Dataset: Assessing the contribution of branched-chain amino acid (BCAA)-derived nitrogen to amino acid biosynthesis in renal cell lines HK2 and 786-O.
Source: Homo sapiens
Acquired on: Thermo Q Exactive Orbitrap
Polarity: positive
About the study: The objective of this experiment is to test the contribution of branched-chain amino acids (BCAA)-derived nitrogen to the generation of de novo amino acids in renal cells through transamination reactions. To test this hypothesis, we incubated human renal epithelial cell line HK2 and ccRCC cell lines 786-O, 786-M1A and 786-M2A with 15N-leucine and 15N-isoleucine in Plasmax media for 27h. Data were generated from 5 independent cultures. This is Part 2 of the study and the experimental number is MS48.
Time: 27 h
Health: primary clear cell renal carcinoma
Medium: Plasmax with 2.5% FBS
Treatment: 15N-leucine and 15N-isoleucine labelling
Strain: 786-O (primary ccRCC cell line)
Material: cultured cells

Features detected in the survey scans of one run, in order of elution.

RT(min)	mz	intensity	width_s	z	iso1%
6.40	193.094	1.2e5	10	-	-
6.40	188.175	8.8e4	8	-	-
6.42	117.076	7.3e5	16	-	-
6.42	195.087	6.5e5	64	-	-
6.42	81.044	2.8e5	46	-	-
6.42	297.078	2.5e5	5	-	-
6.42	329.153	2.5e5	21	-	-
6.42	172.096	2.1e5	25	-	-
6.42	277.948	2.0e5	13	-	-
6.42	106.086	9.2e4	20	-	-
6.42	562.407	8.9e4	8	-	-
6.44	98.984	5.8e5	6	-	-
6.44	275.950	3.7e5	13	-	-
6.46	116.079	9.0e5	16	-	-
6.46	217.992	2.7e5	6	-	-
6.46	282.118	2.3e5	9	-	-
6.46	101.107	9.2e4	20	-	-
6.48	116.087	6.6e5	26	-	-
6.48	116.091	4.4e5	11	-	-
6.48	80.947	3.6e5	19	-	-
6.48	394.351	3.4e5	25	-	-
6.48	344.033	1.9e5	18	-	-
6.48	107.070	1.8e5	6	-	-
6.50	570.455	2.9e5	6	-	-
6.50	538.161	2.0e5	9	-	-
6.50	138.066	1.9e5	7	-	-
6.50	614.481	1.8e5	11	-	-
6.50	117.086	1.6e5	18	-	-
6.52	117.080	2.2e5	5	-	-
6.52	82.052	2.0e5	7	-	-
6.52	496.419	1.9e5	14	-	-
6.52	212.127	1.8e5	14	-	-
6.52	123.055	1.8e5	16	-	-
6.54	252.996	4.8e5	37	-	-
6.54	206.101	2.4e5	14	-	-
6.54	313.174	2.4e5	30	-	-
6.54	130.086	1.9e5	20	-	-
6.54	113.107	1.8e5	9	-	-
6.54	400.243	1.4e5	24	-	-
6.54	336.309	1.4e5	4	-	-
